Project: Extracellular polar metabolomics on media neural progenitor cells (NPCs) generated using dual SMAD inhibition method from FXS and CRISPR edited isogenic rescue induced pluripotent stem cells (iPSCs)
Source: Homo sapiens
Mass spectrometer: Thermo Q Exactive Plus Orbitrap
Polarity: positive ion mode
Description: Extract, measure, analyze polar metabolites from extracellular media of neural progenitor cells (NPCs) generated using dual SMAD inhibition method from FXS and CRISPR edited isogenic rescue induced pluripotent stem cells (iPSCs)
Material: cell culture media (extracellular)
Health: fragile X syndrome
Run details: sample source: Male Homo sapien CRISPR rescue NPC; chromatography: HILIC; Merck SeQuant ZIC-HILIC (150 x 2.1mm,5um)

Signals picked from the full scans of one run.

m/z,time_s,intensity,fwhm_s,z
227.175,154,4.9e6,11,1
124.087,154,4.2e6,20,1
127.123,154,3.1e6,7,-
113.108,154,2.9e6,28,1
118.065,154,2.6e6,13,1
155.118,154,1.9e6,14,1
96.081,154,1.8e6,13,1
217.999,154,1.4e6,11,-
219.996,154,9.2e5,11,-
416.248,154,8.3e5,30,1
328.196,154,7.9e5,33,-
460.274,154,7.7e5,27,-
97.065,154,7.1e5,11,-
86.097,154,6.2e5,17,-
372.222,156,8.4e5,31,-
242.284,161,7.9e6,23,-
243.287,165,1.3e6,21,1
124.087,167,3.2e6,28,-
151.096,170,1.4e6,17,1
100.076,170,9.8e5,14,-
453.209,173,6.0e5,67,-
104.071,184,1.6e6,26,-
91.055,184,5.8e5,7,-
104.107,185,5.1e6,33,-
79.022,188,1.0e6,16,-
168.069,190,2.2e6,40,1
355.063,190,1.8e6,16,1
206.024,190,1.0e6,115,-
202.180,190,8.5e5,24,1
80.050,190,7.0e5,16,-
123.055,191,1.0e8,14,1
124.059,191,6.5e6,14,1
127.123,191,3.5e6,36,1
124.052,191,8.3e5,13,-
91.055,192,6.5e5,10,-
178.122,197,4.2e7,60,1
167.093,197,1.6e6,16,1
110.060,197,1.5e6,58,-
321.130,197,6.7e5,58,-
409.183,197,6.2e5,54,-
277.104,197,5.8e5,74,-
365.156,197,5.6e5,88,1
144.982,198,2.1e6,11,-
104.071,198,1.6e6,28,-
146.980,198,8.6e5,43,-
127.123,200,2.9e6,9,-
91.055,200,8.2e5,6,-
131.118,202,3.5e6,47,1
439.327,204,4.3e6,28,-
144.982,204,1.7e6,68,1
144.065,205,8.6e5,132,-
91.055,205,7.9e5,10,-
124.087,208,3.8e6,36,-
147.113,208,1.4e6,85,1
130.086,208,7.3e5,31,-
105.102,210,3.3e6,9,-
145.133,210,1.8e6,58,-
440.331,210,1.0e6,31,-
139.050,217,1.7e6,9,1
157.170,217,5.7e5,31,-
126.055,218,3.8e6,7,-
121.040,218,2.7e6,17,1
149.071,218,1.8e6,51,-
134.060,218,1.8e6,6,-
127.087,219,9.0e5,97,-
170.073,221,8.8e5,6,-
170.087,222,7.2e5,14,-
152.070,224,1.9e7,16,1
134.060,224,3.5e6,13,1
170.081,225,1.2e8,16,1
124.076,225,1.2e6,20,-
91.055,225,5.6e5,16,-
105.102,227,3.2e6,10,-
102.128,227,6.1e5,124,-
127.123,229,3.4e6,24,-
276.195,229,8.2e5,172,-
150.055,231,1.1e6,19,1
168.065,232,1.1e6,19,1
90.092,238,1.5e6,171,-
150.112,241,2.8e6,23,1
73.077,242,6.5e5,93,-
149.071,248,2.3e6,20,-
112.087,254,6.9e5,176,-
222.116,255,4.9e6,20,1
244.097,255,5.9e5,21,-
372.243,257,5.8e5,47,-
127.123,259,2.7e6,19,-
159.149,259,9.5e5,14,-
124.087,262,4.5e6,41,-
125.071,262,3.0e6,129,-
247.166,262,5.9e5,134,-
189.123,265,1.7e6,37,-
104.071,267,1.5e6,54,-
220.118,269,1.6e7,19,1
242.099,269,1.6e6,20,1
105.102,271,3.6e6,41,-
202.107,271,1.2e6,23,1
114.066,272,2.4e6,7,-
210.133,275,3.2e6,17,1
105.102,278,3.9e6,7,-
